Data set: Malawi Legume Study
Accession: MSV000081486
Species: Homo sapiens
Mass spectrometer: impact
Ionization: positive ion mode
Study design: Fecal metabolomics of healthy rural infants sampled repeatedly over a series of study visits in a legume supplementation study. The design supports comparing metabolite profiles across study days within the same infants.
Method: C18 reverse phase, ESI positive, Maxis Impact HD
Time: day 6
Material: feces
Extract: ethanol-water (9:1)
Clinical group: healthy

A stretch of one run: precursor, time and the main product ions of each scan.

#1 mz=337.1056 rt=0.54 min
peak_mz	Abundance
113.0753	9
157.9868	6
158.9979	8
189.0068	5
193.0265	9
204.0610	9
216.9482	7
234.0071	6
234.9393	6
246.9984	8
254.8680	5
265.0516	8
271.0010	5
274.8770	6
279.9728	8
290.9322	7
308.9182	7
318.1263	5
329.9878	6
334.0025	6
335.1263	6
337.1051	100

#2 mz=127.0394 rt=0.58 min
peak_mz	Abundance
83.0463	3
84.0409	2
84.9353	3
84.9593	32
85.9616	3
99.0056	3
102.9711	3
104.0377	5
108.0459	6
108.9149	3
110.0596	4
116.9729	2
120.9775	2
127.0381	100

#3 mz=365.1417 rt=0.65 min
peak_mz	Abundance
126.0911	10
134.0249	9
152.0603	6
164.9304	6
170.0147	7
172.0804	6
184.9554	8
185.8995	7
201.0049	6
243.0249	12
261.0646	7
269.7484	8
293.0607	10
308.0023	7
308.9627	9
319.1301	13
319.1868	7
319.9136	9
326.8228	8
341.4162	6
347.1742	7
363.2508	6
365.1408	100

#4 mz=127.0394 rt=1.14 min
peak_mz	Abundance
82.0133	4
84.9591	32
127.0391	100

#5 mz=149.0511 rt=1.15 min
peak_mz	Abundance
84.0425	100
105.0332	87
115.0043	52
128.0287	63
130.0867	40

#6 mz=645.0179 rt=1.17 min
peak_mz	Abundance
105.0331	47
140.0678	61
186.0506	50
208.9577	53
219.9538	58
289.8243	89
306.9815	89
350.9422	44
358.9772	58
377.9025	44
386.9751	50
454.8717	50
471.0469	61
472.2798	44
485.0595	100
491.5871	56
496.0815	89
498.7366	58
530.1266	67
540.8820	47
545.8887	81
584.5090	58
585.5395	83
609.2952	56
621.8935	53
625.4803	78

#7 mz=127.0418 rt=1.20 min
peak_mz	Abundance
83.0519	3
84.9586	13
109.0243	3
125.0029	3
127.0401	100

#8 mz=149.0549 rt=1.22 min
peak_mz	Abundance
77.0309	16
84.9564	11
99.0059	15
105.0333	100
106.0371	14
122.0198	31
124.0107	15
129.9779	9
130.0819	24
131.0134	16
144.9872	14
146.0302	18

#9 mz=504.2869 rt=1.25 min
peak_mz	Abundance
126.0507	49
127.0611	29
195.1055	30
201.0081	45
213.1273	94
214.1243	35
217.8731	30
233.0674	38
256.0506	35
280.9413	35
284.0253	39
310.1820	100
310.8536	47
352.1776	29
353.9193	39
355.0080	39
362.8773	35
369.1457	40
374.1637	29
405.3152	32
407.2313	30
411.2567	38
432.4688	32
435.2357	36
446.0318	45
453.1488	55
457.0150	31
466.0568	31

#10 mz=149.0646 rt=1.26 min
peak_mz	Abundance
78.9953	32
84.9611	100
85.9618	26
97.0054	43
99.0030	23
103.0396	55
105.0293	85
106.0365	36
107.0227	23
116.0067	43
123.0236	28
129.0535	70
129.9795	34
130.0005	31
130.0858	32
131.0036	24
132.0043	26
134.0194	34
134.0620	32
135.0450	31
147.0383	41

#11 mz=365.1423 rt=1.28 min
peak_mz	Abundance
111.1176	7
149.0650	7
177.0175	6
188.0573	6
188.8727	7
189.0642	7
204.8886	6
205.0842	8
233.9888	10
237.0191	7
272.9207	8
276.9693	7
319.0635	9
335.1811	6
337.2406	8
344.8171	7
355.2096	7
359.2433	8
363.2141	7
365.1380	100

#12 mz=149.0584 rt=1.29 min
peak_mz	Abundance
89.9376	8
97.0294	7
105.0311	9
118.0083	12
138.0334	15
149.0597	100

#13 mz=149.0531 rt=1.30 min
peak_mz	Abundance
78.9988	28
95.0479	34
105.0349	100
108.0422	36
122.0218	32
131.9991	45
138.9586	26
145.0469	26

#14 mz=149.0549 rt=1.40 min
peak_mz	Abundance
104.0098	38
105.0357	100
117.0177	46
122.0133	35
130.0074	90
132.0057	52
146.0328	69

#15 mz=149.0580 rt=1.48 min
peak_mz	Abundance
88.0164	5
105.0339	12
106.9893	5
112.0217	7
122.0182	14
130.0804	4
132.0077	4
134.0403	4
149.0603	100

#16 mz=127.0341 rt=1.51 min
peak_mz	Abundance
80.9441	12
81.0307	14
82.0627	14
83.0480	17
84.9596	100
85.9650	12
102.9682	54
104.9646	15
120.9847	12
124.0366	17

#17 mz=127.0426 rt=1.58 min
peak_mz	Abundance
84.0419	5
84.9607	70
97.0291	9
102.9717	5
105.0404	10
108.0436	6
109.0290	6
120.9809	12
127.0406	100

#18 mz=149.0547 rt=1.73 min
peak_mz	Abundance
105.0315	100
132.0013	22

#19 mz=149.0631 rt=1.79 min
peak_mz	Abundance
77.0379	7
84.9575	5
98.0231	7
99.0437	6
105.0345	27
122.0192	11
130.0502	5
132.0059	5
138.0347	8
140.9474	4
149.0603	100

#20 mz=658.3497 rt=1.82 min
peak_mz	Abundance
99.0676	25
127.0906	40
155.0819	51
168.9765	22
178.1131	20
204.0908	17
213.1276	75
214.1285	18
244.9199	16
252.1396	49
310.1786	77
323.9931	15
341.3036	15
349.1873	60
371.0745	15
407.2321	91
433.5030	19
458.9230	17
480.5432	17
504.1626	28
504.2770	100
505.2917	65
509.1315	19
520.6473	21
533.2537	19
554.2222	17
560.4642	19
600.5609	22

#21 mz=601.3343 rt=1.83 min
peak_mz	Abundance
126.0606	18
127.0530	7
195.0951	8
196.1139	9
213.1275	36
220.0751	7
231.9625	9
248.9439	8
295.1142	9
297.8359	8
310.1758	50
311.1778	16
328.0752	14
338.1048	7
377.0562	10
387.2374	7
389.2294	7
407.2330	37
431.9967	11
452.4790	9
473.8593	9
477.0024	11
499.0381	10
532.1250	8
537.4107	7
540.3493	11
580.2995	9
601.3425	100

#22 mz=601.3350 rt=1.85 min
peak_mz	Abundance
126.0545	11
149.0627	9
151.1272	8
213.1276	35
215.0063	7
224.0088	7
282.0641	10
293.0330	7
310.1727	15
337.1029	25
352.8997	9
381.1722	7
407.2330	27
418.4030	10
421.6608	7
437.1923	8
441.9973	8
446.4685	7
452.0350	10
460.9903	7
483.0821	7
504.2180	9
504.2782	8
504.7308	8
516.1664	7
522.7446	8
597.1216	8
601.3325	100

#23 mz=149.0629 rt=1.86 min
peak_mz	Abundance
84.9582	7
103.0576	12
105.0354	21
122.0132	8
132.1030	11
149.0606	100

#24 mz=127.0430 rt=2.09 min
peak_mz	Abundance
84.9614	44
108.0366	8
115.9571	6
120.9793	10
127.0392	100

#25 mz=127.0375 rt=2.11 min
peak_mz	Abundance
82.0639	5
84.9584	50
85.0215	4
102.9704	5
109.0636	9
114.9678	6
120.9734	7
127.0395	100

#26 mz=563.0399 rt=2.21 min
peak_mz	Abundance
75.0470	12
139.1151	7
153.1391	8
172.0435	7
195.1563	8
204.0930	7
231.1118	13
261.1725	7
271.0309	11
273.0266	9
293.0161	100
294.0127	24
310.9710	10
311.0208	11
321.1711	8
327.0060	7
337.1065	9
344.9987	21
363.0064	8
404.0369	9
405.9952	9
406.4943	8
419.2569	11
422.0063	8
423.3284	7
425.4254	8
442.0792	10
477.8633	7

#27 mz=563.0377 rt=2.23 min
peak_mz	Abundance
149.0885	5
157.0141	7
186.0803	5
211.0452	5
221.0459	7
238.8950	8
271.0317	11
292.9046	5
293.0132	100
293.9178	5
294.0145	11
295.0087	10
308.9858	7
311.0171	8
313.0270	4
321.9030	5
363.0054	13
365.1368	5
394.9167	5
422.8872	5
432.0175	6
443.3991	8
459.0228	6
467.8401	4
475.6760	6
484.9799	9
494.0188	5
541.9772	6

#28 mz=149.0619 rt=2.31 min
peak_mz	Abundance
88.9518	7
97.0022	6
104.0091	11
105.0347	7
114.9464	8
124.0319	10
130.0819	8
138.0028	7
149.0606	100

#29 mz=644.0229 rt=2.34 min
peak_mz	Abundance
125.0386	62
202.0075	53
203.0548	58
253.0339	51
331.9554	80
341.0829	93
344.2059	56
361.4383	60
368.3116	62
407.0926	87
410.3663	62
419.8980	76
419.9724	73
447.0863	56
453.7513	51
458.0194	60
461.1082	60
469.1100	51
501.3602	64
513.5497	100
518.9766	58
539.8563	91
541.9583	67
569.1345	60
574.0554	62
582.1462	71
622.7386	60
637.5971	53

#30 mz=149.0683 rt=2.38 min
peak_mz	Abundance
99.0024	30
105.0331	100
122.0198	25
132.0063	34
134.0517	31
136.0227	35
146.0329	20

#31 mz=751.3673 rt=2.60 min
peak_mz	Abundance
126.0538	11
127.0368	10
138.0584	39
144.0618	16
168.0667	56
171.1143	14
186.0755	10
199.0789	14
199.1064	22
204.0906	87
215.1387	10
228.1380	16
300.0864	9
328.0643	10
366.1397	100
367.1425	11
373.4448	9
390.0896	9
424.4529	9
490.5338	13
532.1014	10
532.7894	13
545.2955	27
636.4998	12
638.3962	15
647.4521	9
687.1149	9
731.2721	10

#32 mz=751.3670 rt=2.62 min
peak_mz	Abundance
126.0565	15
138.0556	60
144.0683	11
144.1105	6
168.0662	36
171.1098	7
181.0967	8
186.0759	8
199.1101	18
199.1855	6
200.0569	7
204.0861	62
215.1229	6
312.1920	13
366.0943	7
366.1402	100
367.1426	21
426.2377	10
452.1427	6
520.3462	8
528.2733	6
545.2947	28
547.0840	6
631.5728	6
640.9613	6
670.3322	23
671.3541	13
751.3638	19

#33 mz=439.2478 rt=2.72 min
peak_mz	Abundance
119.0463	32
120.0534	32
130.0676	14
147.0227	17
147.0452	100
148.0489	34
161.0088	17
170.9654	15
182.9695	13
201.0626	32
204.1021	57
218.1180	18
221.1286	20
226.2014	17
236.1353	20
256.0596	23
258.0696	13
275.1739	15
284.0816	14
291.0679	21
292.2007	83
293.2102	22
323.0887	14
329.0371	14
403.0977	14
422.1669	23
428.7050	16
437.2377	23

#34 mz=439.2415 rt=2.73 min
peak_mz	Abundance
136.0101	9
147.0472	100
148.0473	19
201.0546	20
204.1050	48
215.0250	10
220.0584	8
221.1250	8
229.1495	15
239.2858	10
240.9227	11
244.0859	8
252.9561	9
263.0651	8
275.1816	17
276.1806	8
291.0654	9
292.1991	37
293.1530	10
302.1332	12
313.1036	8
316.1443	9
323.1027	15
339.2293	9
412.0100	15
426.2321	9
437.2754	8
439.2415	19

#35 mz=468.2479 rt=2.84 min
peak_mz	Abundance
117.0343	23
145.0295	50
147.0431	60
148.0463	17
174.0171	20
176.9763	20
177.0558	100
178.0596	46
179.0872	16
197.0924	17
204.0966	29
221.1279	20
226.7732	16
234.1264	17
274.1959	23
275.1796	20
277.1186	15
285.0296	21
292.1993	49
322.2135	86
325.9845	17
331.9896	17
340.8535	17
345.9216	16
362.9549	24
385.0073	20
454.2250	24
465.5567	17

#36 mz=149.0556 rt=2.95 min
peak_mz	Abundance
89.0600	45
95.0648	76
105.0354	100
124.0623	59
130.0094	39
132.0045	53
144.9627	43

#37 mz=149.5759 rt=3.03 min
peak_mz	Abundance
104.0075	63
105.0314	71
107.0824	49
124.0282	100
128.0196	77
132.0032	51
146.9810	57
147.1161	89

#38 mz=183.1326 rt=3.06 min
peak_mz	Abundance
85.0630	4
90.0639	4
97.9672	9
120.9675	4
125.0334	4
141.9602	8
154.0894	3
155.9720	3
156.1379	100
157.1216	4
157.1378	5
159.9654	5
161.1011	7
161.9491	3
162.0059	4
177.0188	3
179.1060	4

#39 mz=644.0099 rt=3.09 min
peak_mz	Abundance
112.9181	8
162.0585	8
173.1095	11
249.0882	8
287.1394	8
295.1074	7
301.0444	7
302.1551	7
308.9551	8
323.0059	10
328.3701	10
333.1727	8
375.0407	8
389.1044	10
405.2115	10
434.1171	8
442.0163	8
475.0874	9
500.5388	9
507.0001	8
520.4118	8
541.0178	11
543.9932	8
549.6536	8
571.8857	10
603.1000	8
632.9952	8
644.0116	100

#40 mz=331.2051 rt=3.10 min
peak_mz	Abundance
99.0408	11
101.0588	9
124.0861	11
136.0640	14
137.0989	9
138.0616	9
149.0594	100
150.0561	9
158.8586	9
172.1154	9
213.1080	8
221.0393	9
221.0719	10
247.0785	9
262.9251	12
263.0885	14
266.1249	21
271.0906	9
273.1634	9
282.0579	11
284.1414	8
286.9658	11
309.0086	10
310.1228	13
310.2141	8
312.2957	9
313.2809	12
329.1989	19

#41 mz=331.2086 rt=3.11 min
peak_mz	Abundance
115.0386	4
124.0741	4
149.0594	69
150.0599	4
150.9673	4
173.1311	3
180.9855	6
186.0566	6
197.9828	4
213.1300	4
226.9712	4
227.0585	4
237.0241	5
248.9336	4
281.0756	4
284.1538	4
286.9242	7
289.0651	5
293.0494	4
301.1180	4
310.0138	6
310.9359	5
311.0757	4
325.0263	4
327.0197	5
329.1931	18
329.2879	8
331.2094	100

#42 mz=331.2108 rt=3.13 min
peak_mz	Abundance
99.0950	2
107.0893	2
111.0846	3
134.0641	3
137.0831	2
149.0600	24
175.1213	2
179.0069	3
195.1548	4
223.0281	4
225.9631	2
226.0709	2
236.9829	2
238.0744	4
245.0919	2
255.1101	2
265.0849	2
278.9455	2
283.1022	3
283.9576	2
285.1163	2
286.1693	2
296.9332	2
301.1120	6
310.0837	2
313.1505	3
329.1986	9
331.2100	100

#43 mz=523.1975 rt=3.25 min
peak_mz	Abundance
86.0927	7
165.0097	8
170.0878	8
171.0663	7
177.0530	17
209.0482	8
210.0956	8
222.9184	7
227.1209	11
239.0780	8
241.0985	63
242.0979	11
255.1380	9
257.1203	8
283.1101	58
284.1181	14
301.1169	100
337.1104	15
347.1686	18
360.9316	9
368.0024	8
390.9787	9
442.4888	10
446.7652	14
457.6751	7
472.1370	7
501.9419	7
521.3081	7

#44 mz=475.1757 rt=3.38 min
peak_mz	Abundance
110.0735	4
119.9937	3
125.9904	4
174.8263	4
198.1139	7
205.0149	4
212.1324	5
222.1045	6
225.1058	7
231.0578	4
236.1572	5
238.1165	4
271.1475	6
294.9320	6
299.1395	100
300.1426	22
319.1451	4
331.6790	4
360.0825	4
401.1307	4
407.0072	4
424.4853	4
449.2841	4
456.4429	5
472.2691	5
473.2097	5
473.2495	5
475.1691	31

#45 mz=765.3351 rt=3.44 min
peak_mz	Abundance
161.0202	8
203.0981	7
205.1026	10
243.0251	8
282.0348	8
282.2386	12
298.0415	13
299.1382	9
343.1713	35
377.9869	10
407.2302	10
464.2155	9
486.1954	9
490.0877	9
502.1970	12
519.2019	100
520.2014	23
521.2115	19
589.3206	11
640.2399	11
644.0947	10
685.2840	9
698.6615	11
717.8708	12
728.6052	8
755.2871	9
763.3187	23
765.3311	38

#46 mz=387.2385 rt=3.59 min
peak_mz	Abundance
145.0580	7
185.9576	11
192.0306	7
217.1561	10
233.0096	11
242.0448	9
259.0148	10
267.1694	10
280.0992	7
280.9638	9
293.1754	6
309.0406	6
314.9090	8
328.0449	9
356.1107	11
371.1584	11
371.1922	7
372.2395	8
385.1339	6
385.2434	8
385.3021	10
387.2390	100

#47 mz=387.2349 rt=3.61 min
peak_mz	Abundance
122.0619	7
140.0796	8
149.0184	7
154.9796	11
159.1150	9
161.1453	7
165.0711	11
214.9774	9
221.1555	7
234.1026	6
238.1171	6
243.1873	14
270.0404	9
271.1435	12
285.0988	6
300.0340	8
305.1464	8
308.0015	10
309.8653	8
317.1931	9
339.7108	9
353.2505	14
357.2420	10
359.7333	12
363.1216	10
371.2633	11
385.2127	12
387.2349	100

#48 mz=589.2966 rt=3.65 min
peak_mz	Abundance
138.9208	7
170.9495	7
172.1153	6
180.0961	6
214.0510	9
219.0653	6
235.1457	8
239.1306	6
255.1993	8
255.9536	7
264.1267	8
283.1465	7
333.8016	10
343.1675	100
344.1680	34
345.1673	7
352.9833	7
360.9635	8
455.0797	8
460.9050	7
467.2229	10
473.1332	7
489.8340	7
518.9479	6
544.0293	11
580.2817	7
587.2844	38
589.3035	35

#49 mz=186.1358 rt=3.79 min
peak_mz	Abundance
75.0281	9
84.9555	13
96.9910	8
97.9748	6
98.9751	11
105.9339	6
109.0439	11
116.9707	8
126.0526	6
128.9846	7
135.0129	12
141.0945	7
143.9981	7
144.9835	10
145.1072	10
145.9520	6
158.0538	8
159.0099	9
160.9773	7
162.0068	12
162.9996	9
163.0810	10
163.1158	100
167.1382	7
178.0083	8
180.0135	10
181.1272	39
181.9502	8

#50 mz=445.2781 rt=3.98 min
peak_mz	Abundance
85.0263	9
117.0898	11
137.0253	10
145.0082	14
154.0437	12
175.0767	10
175.1313	11
186.0439	13
244.0441	10
256.2287	10
269.0382	11
314.9404	12
345.2133	10
361.2726	10
362.0681	11
366.9850	11
368.9519	11
378.1844	11
391.0124	10
395.0114	13
404.4982	9
411.3015	11
420.8357	10
428.0558	16
428.1349	100
430.1415	11
443.3415	21
445.2769	99

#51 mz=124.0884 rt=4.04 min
peak_mz	Abundance
79.0531	9
80.0509	7
83.0578	8
84.9592	7
124.0882	100
